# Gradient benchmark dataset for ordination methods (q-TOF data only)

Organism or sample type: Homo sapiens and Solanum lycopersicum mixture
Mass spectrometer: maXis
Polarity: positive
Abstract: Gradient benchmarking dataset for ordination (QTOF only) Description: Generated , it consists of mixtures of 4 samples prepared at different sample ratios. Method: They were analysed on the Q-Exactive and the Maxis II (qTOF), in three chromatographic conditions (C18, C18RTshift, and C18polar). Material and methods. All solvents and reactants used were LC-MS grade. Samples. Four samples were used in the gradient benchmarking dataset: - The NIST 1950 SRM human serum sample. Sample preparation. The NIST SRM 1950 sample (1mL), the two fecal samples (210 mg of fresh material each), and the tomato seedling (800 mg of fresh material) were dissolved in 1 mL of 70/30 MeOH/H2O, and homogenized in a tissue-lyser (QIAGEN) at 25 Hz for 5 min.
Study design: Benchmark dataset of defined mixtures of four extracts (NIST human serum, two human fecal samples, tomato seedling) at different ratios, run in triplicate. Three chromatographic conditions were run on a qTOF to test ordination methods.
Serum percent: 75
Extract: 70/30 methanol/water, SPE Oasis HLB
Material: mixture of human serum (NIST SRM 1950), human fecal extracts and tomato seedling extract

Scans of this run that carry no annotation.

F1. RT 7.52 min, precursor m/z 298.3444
DOMINANT [over 50%] at m/z 298.3467.
MAJOR [20 to 50%] at m/z 186.2218.
MINOR [5 to 20%] at m/z 198.9702 187.2233 184.2052 184.0745 158.1895 125.0049 119.9564 104.1041.

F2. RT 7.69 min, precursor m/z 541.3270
DOMINANT [over 50%] at m/z 485.2636.
MAJOR [20 to 50%] at m/z 339.2899 104.1063.
MINOR [5 to 20%] at m/z 504.3456 486.2720 475.2112 240.0984 184.0738 146.9822.
TRACE [up to 5%] at m/z 339.2171.

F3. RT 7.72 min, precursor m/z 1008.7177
DOMINANT [over 50%] at m/z 544.3370.
MAJOR [20 to 50%] at m/z 545.3398 522.3547 485.2642 104.1067.
MINOR [5 to 20%] at m/z 523.3573 486.2672 184.0741.
TRACE [up to 5%] at m/z 546.3463 504.3476.

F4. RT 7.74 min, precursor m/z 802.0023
DOMINANT [over 50%] at m/z 104.1062.
MAJOR [20 to 50%] at m/z 544.3324 485.2697 184.0746.
MINOR [5 to 20%] at m/z 522.3538 504.3406 475.2195 339.2863 158.1803 146.9806.

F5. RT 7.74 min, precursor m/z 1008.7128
DOMINANT [over 50%] at m/z 544.3401 522.3545.
MAJOR [20 to 50%] at m/z 545.3421 523.3624 485.2645 184.0735 104.1057.
MINOR [5 to 20%] at m/z 546.3389 524.3588 504.3454.

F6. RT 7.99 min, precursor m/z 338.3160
DOMINANT [over 50%] at m/z 268.2993.
MAJOR [20 to 50%] at m/z 338.3169 269.3015.
MINOR [5 to 20%] at m/z 254.2807.
TRACE [up to 5%] at m/z 276.0681 255.2940 169.0230 96.0512.

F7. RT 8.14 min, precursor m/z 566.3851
DOMINANT [over 50%] at m/z 165.0904.
MINOR [5 to 20%] at m/z 428.3583 427.3558 205.1236 166.0942.
TRACE [up to 5%] at m/z 426.3497 191.1073 179.1082 177.0898 151.0757.

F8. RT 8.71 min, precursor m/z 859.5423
DOMINANT [over 50%] at m/z 859.5349.
TRACE [up to 5%] at m/z 335.1879 184.0785 180.1040 155.0680.

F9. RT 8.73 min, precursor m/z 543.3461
DOMINANT [over 50%] at m/z 487.2793 104.1069.
MAJOR [20 to 50%] at m/z 341.3044.
MINOR [5 to 20%] at m/z 507.3614 506.3605 506.2898 240.1004 216.9809 184.0743 146.9795.

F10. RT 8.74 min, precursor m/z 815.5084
DOMINANT [over 50%] at m/z 815.5161.
MINOR [5 to 20%] at m/z 524.3702 184.0728 104.1059.
TRACE [up to 5%] at m/z 701.3068 546.3547 525.3665 506.3627 487.2844 409.0039.

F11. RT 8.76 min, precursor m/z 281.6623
DOMINANT [over 50%] at m/z 184.0729.
MAJOR [20 to 50%] at m/z 228.9786 210.9684 172.9531 162.9474 136.9293 131.0025 125.0012 112.9901 104.1058.

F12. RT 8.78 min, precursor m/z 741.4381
DOMINANT [over 50%] at m/z 741.4411.
MINOR [5 to 20%] at m/z 104.1064.
TRACE [up to 5%] at m/z 683.4323 559.7333 524.3714 487.2689 459.7146 319.2238 235.1308 184.0732.

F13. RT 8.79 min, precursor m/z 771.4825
DOMINANT [over 50%] at m/z 771.4856.
TRACE [up to 5%] at m/z 660.8806 622.0239 506.3474 377.0515 184.0712 183.0716 104.1065.

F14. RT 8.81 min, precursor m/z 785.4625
DOMINANT [over 50%] at m/z 785.4664.
MINOR [5 to 20%] at m/z 184.0737 104.1062.
TRACE [up to 5%] at m/z 727.4667 524.3815 485.2699 354.2681 268.0979 161.0799 105.1077.

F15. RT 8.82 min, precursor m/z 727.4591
DOMINANT [over 50%] at m/z 727.4601.
TRACE [up to 5%] at m/z 524.8773 506.3634 397.1903 339.1335 203.9937 185.0751 184.0756.

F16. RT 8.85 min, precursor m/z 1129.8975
DOMINANT [over 50%] at m/z 359.2935.
MAJOR [20 to 50%] at m/z 360.2971.
MINOR [5 to 20%] at m/z 341.2836.
TRACE [up to 5%] at m/z 342.2874 323.2733 249.1851 223.1690 209.1526 195.1375 149.1322.

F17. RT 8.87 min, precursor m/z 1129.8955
DOMINANT [over 50%] at m/z 359.2938.
MAJOR [20 to 50%] at m/z 360.2974.
MINOR [5 to 20%] at m/z 341.2833.
TRACE [up to 5%] at m/z 361.3000 342.2867 323.2728 263.2005 249.1850 195.1374 149.1321.

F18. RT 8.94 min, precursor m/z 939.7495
DOMINANT [over 50%] at m/z 639.4865.
MAJOR [20 to 50%] at m/z 640.4901 357.2305 339.2199.
MINOR [5 to 20%] at m/z 641.4926 375.2414 358.2343.
TRACE [up to 5%] at m/z 340.2233.

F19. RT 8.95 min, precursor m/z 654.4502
DOMINANT [over 50%] at m/z 355.1926 337.1794 336.1747.
MAJOR [20 to 50%] at m/z 354.1896.
MINOR [5 to 20%] at m/z 368.1637 356.1950 339.1823 334.1609 299.1149 271.0841.

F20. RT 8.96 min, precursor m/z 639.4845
DOMINANT [over 50%] at m/z 357.2316 339.2206.
MAJOR [20 to 50%] at m/z 321.2098.
MINOR [5 to 20%] at m/z 639.4867 375.2417 358.2371 340.2240.
TRACE [up to 5%] at m/z 376.2413 359.2343 322.2118.

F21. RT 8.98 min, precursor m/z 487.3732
DOMINANT [over 50%] at m/z 487.3741.
TRACE [up to 5%] at m/z 485.3595 485.3162 358.2368 339.2260 339.1360 220.9900 209.0735 189.1135 177.1603.

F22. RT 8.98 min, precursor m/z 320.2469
DOMINANT [over 50%] at m/z 241.1123 135.1214.

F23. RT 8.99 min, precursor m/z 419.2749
DOMINANT [over 50%] at m/z 419.2768.
MINOR [5 to 20%] at m/z 339.2209 321.2100 293.1334.
TRACE [up to 5%] at m/z 358.2345 357.2305 257.2280 242.1704 215.1768 171.0638.

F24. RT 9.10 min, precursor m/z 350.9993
DOMINANT [over 50%] at m/z 179.1426.
MAJOR [20 to 50%] at m/z 180.1449.
MINOR [5 to 20%] at m/z 349.2732 349.1549 135.0838 123.0795 109.0648.
TRACE [up to 5%] at m/z 293.2094 137.1348 137.0962.

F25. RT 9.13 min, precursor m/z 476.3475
DOMINANT [over 50%] at m/z 165.0904.
MINOR [5 to 20%] at m/z 458.3412 440.3280 205.1215 166.0938 164.0824.
TRACE [up to 5%] at m/z 459.3376 441.3283 177.0901 137.0948.

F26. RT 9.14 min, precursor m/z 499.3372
DOMINANT [over 50%] at m/z 499.3359.
MAJOR [20 to 50%] at m/z 481.3324 335.2522.
MINOR [5 to 20%] at m/z 482.3360 451.2669 184.0726 165.0875.
TRACE [up to 5%] at m/z 452.2721 415.2543 317.2476.

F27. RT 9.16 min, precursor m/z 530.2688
DOMINANT [over 50%] at m/z 512.2592.
MAJOR [20 to 50%] at m/z 515.2651 513.2701 349.1802.
MINOR [5 to 20%] at m/z 516.2708 510.2550 361.1776 348.1820 243.0506 225.0390.

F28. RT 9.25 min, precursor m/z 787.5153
DOMINANT [over 50%] at m/z 787.5184 449.2552 431.2462.
MAJOR [20 to 50%] at m/z 450.2615 413.2382 184.0735.
MINOR [5 to 20%] at m/z 785.5086 432.2631 414.2348 398.2688.

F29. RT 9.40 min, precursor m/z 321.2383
DOMINANT [over 50%] at m/z 321.2412.
MINOR [5 to 20%] at m/z 201.1219 159.0337.
TRACE [up to 5%] at m/z 245.1478 219.1245 217.0860 197.0777 188.0260 183.1069 171.0363.

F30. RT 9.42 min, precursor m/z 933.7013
DOMINANT [over 50%] at m/z 635.4550.
MAJOR [20 to 50%] at m/z 636.4579 355.2152.
MINOR [5 to 20%] at m/z 637.4613 373.2259 356.2182 337.2053.

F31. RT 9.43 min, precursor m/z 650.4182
DOMINANT [over 50%] at m/z 371.1878.
MAJOR [20 to 50%] at m/z 373.1869 353.1780 350.1544.
MINOR [5 to 20%] at m/z 372.1913 370.1891 355.1768 334.1577 271.0825 215.0582.

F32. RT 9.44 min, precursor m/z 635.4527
DOMINANT [over 50%] at m/z 355.2149.
MAJOR [20 to 50%] at m/z 356.2190 337.2043.
MINOR [5 to 20%] at m/z 635.4540 373.2245 338.2097 184.0726.
TRACE [up to 5%] at m/z 378.2297 374.2276 321.2399.

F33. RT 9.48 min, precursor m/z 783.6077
DOMINANT [over 50%] at m/z 485.3587.
MAJOR [20 to 50%] at m/z 486.3635 484.3506.
MINOR [5 to 20%] at m/z 487.3617 321.2759 184.0717.
TRACE [up to 5%] at m/z 487.2719 483.3364 437.1276 321.2461.

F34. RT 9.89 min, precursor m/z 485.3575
DOMINANT [over 50%] at m/z 485.3600.
MAJOR [20 to 50%] at m/z 321.2750.
MINOR [5 to 20%] at m/z 322.2799.
TRACE [up to 5%] at m/z 337.2110 337.1628 283.1134 209.0744 193.0827 187.0726 185.0958.

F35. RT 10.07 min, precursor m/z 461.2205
DOMINANT [over 50%] at m/z 165.0906.
MINOR [5 to 20%] at m/z 461.2150 442.3450 205.1213 191.1097 179.0714 174.9877 166.0961 164.0811 93.0681.

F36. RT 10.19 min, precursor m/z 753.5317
DOMINANT [over 50%] at m/z 592.4347.
MAJOR [20 to 50%] at m/z 593.4361.
MINOR [5 to 20%] at m/z 611.4468 610.4395 608.4319 594.4566 590.4260 425.3373 328.1542 151.0733.

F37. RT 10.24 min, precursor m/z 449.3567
DOMINANT [over 50%] at m/z 191.1065 151.0745.
MAJOR [20 to 50%] at m/z 205.1207 177.0909.
MINOR [5 to 20%] at m/z 221.1145 217.1184 192.1094 189.0932 164.0825 152.0777.

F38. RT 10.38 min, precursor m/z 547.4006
DOMINANT [over 50%] at m/z 311.1887.
MAJOR [20 to 50%] at m/z 293.1774.
MINOR [5 to 20%] at m/z 329.1984 312.1936.
TRACE [up to 5%] at m/z 334.2029 330.2094 313.1922 294.1833.

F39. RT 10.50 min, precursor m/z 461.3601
DOMINANT [over 50%] at m/z 299.0602 225.0420 203.1074 165.0900.
MAJOR [20 to 50%] at m/z 229.1193 223.0626 166.0985.
MINOR [5 to 20%] at m/z 285.0157 207.0309 191.1078.

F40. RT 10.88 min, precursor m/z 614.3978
DOMINANT [over 50%] at m/z 335.1634 334.1595.
MAJOR [20 to 50%] at m/z 332.1417 295.0957 277.0868.
MINOR [5 to 20%] at m/z 333.1492 330.1209 278.0962 275.0708 255.0686.

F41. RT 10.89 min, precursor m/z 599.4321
DOMINANT [over 50%] at m/z 337.2053 319.1931.
MAJOR [20 to 50%] at m/z 338.2094.
MINOR [5 to 20%] at m/z 320.1988.
TRACE [up to 5%] at m/z 360.2256 355.2141 339.2056 337.1612.

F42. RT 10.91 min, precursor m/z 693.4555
DOMINANT [over 50%] at m/z 337.1691.
MAJOR [20 to 50%] at m/z 355.1979 339.1624 335.1744.
MINOR [5 to 20%] at m/z 336.1680 334.1635 225.0389 203.0195 185.0126 170.9948.

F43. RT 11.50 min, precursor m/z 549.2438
DOMINANT [over 50%] at m/z 549.2487.
MINOR [5 to 20%] at m/z 521.2556 494.0066 490.2400 313.2042.
TRACE [up to 5%] at m/z 547.3880 491.2421 253.0979 235.1358 206.0424.

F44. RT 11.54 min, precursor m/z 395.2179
DOMINANT [over 50%] at m/z 189.0057 174.9905.
MAJOR [20 to 50%] at m/z 203.0214 190.9985 185.0079 176.9851 173.0104 170.9958 158.9961 148.9614.

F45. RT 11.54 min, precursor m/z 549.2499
DOMINANT [over 50%] at m/z 549.2491.
MINOR [5 to 20%] at m/z 331.2165 313.2038 295.1931.
TRACE [up to 5%] at m/z 521.2456 490.2386 489.2276 349.2336 314.2057 193.0801.

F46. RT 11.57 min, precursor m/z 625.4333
DOMINANT [over 50%] at m/z 622.0289.
MAJOR [20 to 50%] at m/z 623.0313.
MINOR [5 to 20%] at m/z 558.0146 540.0052 477.9900.
TRACE [up to 5%] at m/z 541.0073 475.9946 455.9869 415.9700 393.9698.

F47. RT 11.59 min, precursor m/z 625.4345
DOMINANT [over 50%] at m/z 622.0289.
MAJOR [20 to 50%] at m/z 623.0322.
MINOR [5 to 20%] at m/z 540.0052 477.9914.
TRACE [up to 5%] at m/z 558.0160 541.0078 475.9926 455.9882 415.9720 393.9706.

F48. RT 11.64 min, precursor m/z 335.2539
DOMINANT [over 50%] at m/z 335.2564.
MINOR [5 to 20%] at m/z 313.2055 295.1956 203.1054 154.9877 144.0953.
TRACE [up to 5%] at m/z 331.2092.

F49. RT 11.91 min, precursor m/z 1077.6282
DOMINANT [over 50%] at m/z 659.2879.
MAJOR [20 to 50%] at m/z 660.2900.
MINOR [5 to 20%] at m/z 661.2948 442.3366 441.3334 440.3242.
TRACE [up to 5%] at m/z 700.3161.

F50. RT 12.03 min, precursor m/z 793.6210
DOMINANT [over 50%] at m/z 250.1773.
MAJOR [20 to 50%] at m/z 266.1709 236.1612.
MINOR [5 to 20%] at m/z 362.3029 251.1795 237.1629 222.1832 221.1741 206.1493 178.1164.

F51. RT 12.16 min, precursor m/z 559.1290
DOMINANT [over 50%] at m/z 559.1313.
MINOR [5 to 20%] at m/z 357.0704 225.0471.
TRACE [up to 5%] at m/z 356.0736 355.0667 301.0548 299.0610 226.0470 224.0633 223.0618.

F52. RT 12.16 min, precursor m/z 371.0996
DOMINANT [over 50%] at m/z 299.0634 285.0080 267.0017.
MAJOR [20 to 50%] at m/z 286.0082 268.9783.
MINOR [5 to 20%] at m/z 287.0042 283.0263 269.9792 267.9985 167.0546.

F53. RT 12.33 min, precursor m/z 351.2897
DOMINANT [over 50%] at m/z 184.0743.
MAJOR [20 to 50%] at m/z 264.2655.
MINOR [5 to 20%] at m/z 351.2850 349.2064 265.2744 236.2419 185.0945 124.9973 111.0663 109.1007.

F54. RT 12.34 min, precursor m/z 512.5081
DOMINANT [over 50%] at m/z 512.5056 283.2612 256.2624.
MINOR [5 to 20%] at m/z 284.2639 274.2722 257.2647 255.2288.
TRACE [up to 5%] at m/z 311.1451 210.0869 181.0824.

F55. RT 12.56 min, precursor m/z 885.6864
DOMINANT [over 50%] at m/z 455.3456 454.3402.
MINOR [5 to 20%] at m/z 456.3643.
TRACE [up to 5%] at m/z 602.4158 471.2777 454.2628.

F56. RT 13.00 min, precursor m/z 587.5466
DOMINANT [over 50%] at m/z 587.5463.
MINOR [5 to 20%] at m/z 558.0150.
TRACE [up to 5%] at m/z 529.3856 339.2498 299.1308 235.1677 223.1650 181.0860 173.1049 97.0646.

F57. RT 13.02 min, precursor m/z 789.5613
DOMINANT [over 50%] at m/z 789.5646.
MAJOR [20 to 50%] at m/z 184.0719.
MINOR [5 to 20%] at m/z 415.2798 397.2723.
TRACE [up to 5%] at m/z 787.5488 771.5530 713.3767 413.2155 398.2234 271.1165.

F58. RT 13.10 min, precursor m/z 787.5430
DOMINANT [over 50%] at m/z 787.5486 184.0730.
MINOR [5 to 20%] at m/z 395.2623.
TRACE [up to 5%] at m/z 683.2343 443.0552 186.0836 184.0433 98.9859.

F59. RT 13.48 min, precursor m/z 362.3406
DOMINANT [over 50%] at m/z 362.3380.
MINOR [5 to 20%] at m/z 222.1831 168.1380 154.1225 147.1169 145.1018 128.1053 107.0853 95.0863.
TRACE [up to 5%] at m/z 289.2563.

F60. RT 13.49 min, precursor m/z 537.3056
DOMINANT [over 50%] at m/z 537.3088 311.2937 284.2929 283.2611 256.2624.
MINOR [5 to 20%] at m/z 311.2435 302.3034 282.2781 274.2742 209.1150.

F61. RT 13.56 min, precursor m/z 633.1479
DOMINANT [over 50%] at m/z 633.1515.
MINOR [5 to 20%] at m/z 358.0712 357.0663 356.0690 300.0642 299.0648.
TRACE [up to 5%] at m/z 301.0600 227.0459 225.0437 223.0629.

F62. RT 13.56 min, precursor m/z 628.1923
DOMINANT [over 50%] at m/z 355.0684 299.0614 223.0636.
MAJOR [20 to 50%] at m/z 359.0286 356.0710 285.0096 225.0420.
MINOR [5 to 20%] at m/z 371.0981 300.0639 281.0510.

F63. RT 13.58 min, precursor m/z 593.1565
DOMINANT [over 50%] at m/z 355.0668 299.0626 285.0093 239.0923.
MAJOR [20 to 50%] at m/z 418.9926 357.0673 240.0953 221.0857 167.0551 142.9382.

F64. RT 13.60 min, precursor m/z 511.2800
DOMINANT [over 50%] at m/z 142.9392.
MAJOR [20 to 50%] at m/z 283.2609 256.2613.
MINOR [5 to 20%] at m/z 274.2752 121.0661.
TRACE [up to 5%] at m/z 257.2665 255.0341 193.0912.

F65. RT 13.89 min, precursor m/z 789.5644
DOMINANT [over 50%] at m/z 789.5645.
MAJOR [20 to 50%] at m/z 184.0730.
MINOR [5 to 20%] at m/z 415.2819 397.2661 339.2443 181.0817 179.0672 124.0842.
TRACE [up to 5%] at m/z 167.1066 148.9165.

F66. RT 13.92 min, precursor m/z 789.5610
DOMINANT [over 50%] at m/z 789.5643.
MINOR [5 to 20%] at m/z 415.2823 184.0720.
TRACE [up to 5%] at m/z 416.2829 399.2787 398.2758 397.2733 358.2859 357.2836 341.2779.

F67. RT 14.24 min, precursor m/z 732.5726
DOMINANT [over 50%] at m/z 414.2994 184.0725.
MAJOR [20 to 50%] at m/z 339.2725.
MINOR [5 to 20%] at m/z 415.2993 321.2545 304.1905 266.1842 229.1570 215.1818 185.0762.

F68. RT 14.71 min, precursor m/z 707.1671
DOMINANT [over 50%] at m/z 707.1664 184.0731.
MINOR [5 to 20%] at m/z 705.4929 704.4302 648.4230 607.3953 357.0685 356.0647 355.0719 300.0594.

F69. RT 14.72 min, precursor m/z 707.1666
DOMINANT [over 50%] at m/z 707.1685.
MINOR [5 to 20%] at m/z 361.0234 357.0665 356.0679 184.0717.
TRACE [up to 5%] at m/z 359.0302 355.0674 301.0587 300.0647 223.0626.

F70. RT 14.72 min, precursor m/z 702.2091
DOMINANT [over 50%] at m/z 355.0702 299.0614.
MAJOR [20 to 50%] at m/z 371.1002 359.0297 356.0690 285.0094 225.0440 223.0644 184.0728.
MINOR [5 to 20%] at m/z 429.0884.

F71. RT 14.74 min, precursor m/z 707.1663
DOMINANT [over 50%] at m/z 707.1683.
MINOR [5 to 20%] at m/z 357.0680 355.0679 223.0641.
TRACE [up to 5%] at m/z 361.0248 356.0692 301.0602 299.0601 285.0109 184.0727.

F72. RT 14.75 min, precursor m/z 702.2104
DOMINANT [over 50%] at m/z 359.0278 355.0695 299.0613.
MAJOR [20 to 50%] at m/z 357.0677 356.0692 285.0086 225.0431 223.0640.
MINOR [5 to 20%] at m/z 429.0878 371.1008.

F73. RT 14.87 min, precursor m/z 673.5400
DOMINANT [over 50%] at m/z 355.2629 337.2533 309.2582.
MAJOR [20 to 50%] at m/z 356.2682 184.0723.
MINOR [5 to 20%] at m/z 357.2726 338.2525 245.1534 227.1455 145.1029.

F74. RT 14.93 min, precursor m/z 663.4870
DOMINANT [over 50%] at m/z 663.4963 495.2672.
MAJOR [20 to 50%] at m/z 576.4597 551.3275 496.2690 439.2005 421.2685.
MINOR [5 to 20%] at m/z 607.3893 552.3350 383.1382.

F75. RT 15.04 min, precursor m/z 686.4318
DOMINANT [over 50%] at m/z 686.4421.
MINOR [5 to 20%] at m/z 277.1462.
TRACE [up to 5%] at m/z 573.4828 447.2885 194.9967 186.1258 121.0658.

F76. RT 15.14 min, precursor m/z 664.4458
DOMINANT [over 50%] at m/z 495.2672.
MAJOR [20 to 50%] at m/z 607.3932 552.3315 551.3286 496.2687 439.2005.
MINOR [5 to 20%] at m/z 662.4389 608.3908 440.2032 383.1448.

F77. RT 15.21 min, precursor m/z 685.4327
DOMINANT [over 50%] at m/z 685.4346.

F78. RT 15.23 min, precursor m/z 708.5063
DOMINANT [over 50%] at m/z 607.3893 551.3284 495.2649.
MAJOR [20 to 50%] at m/z 664.4587 663.4519 608.3944 552.3328 496.2696.
MINOR [5 to 20%] at m/z 609.3931 439.2060.

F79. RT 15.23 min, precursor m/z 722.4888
DOMINANT [over 50%] at m/z 685.4357.
MAJOR [20 to 50%] at m/z 607.3886 551.3287 495.2651.
MINOR [5 to 20%] at m/z 663.4518 608.3923 552.3329 496.2666 439.2007.
TRACE [up to 5%] at m/z 685.3588.

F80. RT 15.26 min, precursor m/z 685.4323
DOMINANT [over 50%] at m/z 685.4344.

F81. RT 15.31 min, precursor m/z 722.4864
DOMINANT [over 50%] at m/z 685.4352 551.3278 495.2657.
MAJOR [20 to 50%] at m/z 663.4511 608.3929 607.3901 552.3320.
MINOR [5 to 20%] at m/z 664.4574 496.2685 439.2034.

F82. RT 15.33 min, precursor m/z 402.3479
DOMINANT [over 50%] at m/z 278.0805 177.0907 137.0591.
MAJOR [20 to 50%] at m/z 280.0751 271.1115 264.0447 262.0479 191.1415 138.0649.
MINOR [5 to 20%] at m/z 352.6824.

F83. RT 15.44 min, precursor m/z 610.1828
DOMINANT [over 50%] at m/z 355.0680 299.0601 285.0097 239.0968.
MAJOR [20 to 50%] at m/z 415.0364 357.0677 356.0688 281.0513 221.0802 167.0540.

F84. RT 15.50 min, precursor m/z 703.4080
DOMINANT [over 50%] at m/z 703.4048 671.3829 184.0734.
MAJOR [20 to 50%] at m/z 672.3815.
MINOR [5 to 20%] at m/z 701.4156 689.3920 685.3996 645.3656 573.4899 497.2793.

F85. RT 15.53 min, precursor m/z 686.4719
DOMINANT [over 50%] at m/z 685.4348.
MAJOR [20 to 50%] at m/z 686.4385.

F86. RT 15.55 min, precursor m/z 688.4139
DOMINANT [over 50%] at m/z 686.4382 685.4346.

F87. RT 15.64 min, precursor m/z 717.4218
DOMINANT [over 50%] at m/z 703.4050 702.4014 669.4026.
MAJOR [20 to 50%] at m/z 670.4056 497.2781.
MINOR [5 to 20%] at m/z 717.4190 687.4150 671.4129 669.3461 416.3075.

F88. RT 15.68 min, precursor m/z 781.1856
DOMINANT [over 50%] at m/z 781.1886.
MAJOR [20 to 50%] at m/z 357.0678 355.0729 223.0630.
MINOR [5 to 20%] at m/z 430.0854 361.0277 360.0246 359.0215 356.0766 299.0566.

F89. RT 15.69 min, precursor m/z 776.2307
DOMINANT [over 50%] at m/z 355.0690 299.0615.
MAJOR [20 to 50%] at m/z 429.0900 371.1014 359.0291 356.0702 285.0108 223.0627.
MINOR [5 to 20%] at m/z 357.0664 281.0493.

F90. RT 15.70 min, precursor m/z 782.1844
DOMINANT [over 50%] at m/z 782.1859.
MAJOR [20 to 50%] at m/z 357.0693.
MINOR [5 to 20%] at m/z 361.0246 360.0312 358.0671 356.0682 355.0667 301.0588 299.0572 223.0639.

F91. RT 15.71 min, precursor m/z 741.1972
DOMINANT [over 50%] at m/z 359.0282 299.0624.
MAJOR [20 to 50%] at m/z 415.0364 360.0279 300.0601 281.0513 239.0952 167.0543 149.0448.
MINOR [5 to 20%] at m/z 225.0425.

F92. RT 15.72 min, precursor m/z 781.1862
DOMINANT [over 50%] at m/z 781.1874.
MAJOR [20 to 50%] at m/z 357.0673.
MINOR [5 to 20%] at m/z 361.0254 360.0285 356.0693 355.0694 301.0601 300.0615 299.0631 223.0618.

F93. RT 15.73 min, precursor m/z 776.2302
DOMINANT [over 50%] at m/z 355.0697 299.0615.
MAJOR [20 to 50%] at m/z 429.0860 371.1010 359.0281 356.0704 285.0081 223.0631.
MINOR [5 to 20%] at m/z 357.0668 281.0510.

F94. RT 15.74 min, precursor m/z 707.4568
DOMINANT [over 50%] at m/z 607.3876 551.3304 495.2663.
MAJOR [20 to 50%] at m/z 664.4608 663.4562 608.3984 595.4669 552.3325 496.2704 134.9823.

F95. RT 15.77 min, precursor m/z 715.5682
DOMINANT [over 50%] at m/z 702.3992 669.4059.
MAJOR [20 to 50%] at m/z 703.4001 670.4057 497.2761 357.2778.
MINOR [5 to 20%] at m/z 687.4227 360.2956 359.2939 213.1205.

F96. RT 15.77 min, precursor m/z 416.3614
DOMINANT [over 50%] at m/z 151.0740.
MAJOR [20 to 50%] at m/z 416.3611 152.0750 150.0677.
MINOR [5 to 20%] at m/z 192.1123 191.1034 177.0922.
TRACE [up to 5%] at m/z 178.0911 122.0729 107.0487.

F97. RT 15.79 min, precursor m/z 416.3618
DOMINANT [over 50%] at m/z 151.0749.
MAJOR [20 to 50%] at m/z 191.1061 150.0688.
MINOR [5 to 20%] at m/z 416.3630 152.0819.
TRACE [up to 5%] at m/z 192.1095 177.0908 164.0806 123.0783 122.0719.

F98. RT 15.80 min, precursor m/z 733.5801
DOMINANT [over 50%] at m/z 357.2765.
MAJOR [20 to 50%] at m/z 621.4824 359.2958 358.2806 134.9813.
MINOR [5 to 20%] at m/z 622.4820 599.4924 195.1383 163.1467 161.1357.

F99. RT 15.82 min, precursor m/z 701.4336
DOMINANT [over 50%] at m/z 701.4304.
MINOR [5 to 20%] at m/z 671.3779 184.0720.
TRACE [up to 5%] at m/z 672.3905 641.5121 573.4722 253.1018 251.1560 155.0002 109.0658.

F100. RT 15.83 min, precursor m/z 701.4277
DOMINANT [over 50%] at m/z 701.4304.
TRACE [up to 5%] at m/z 699.5571 671.3898 645.3802 574.4839 573.4797 279.1159 224.0666 184.0719 107.0802.
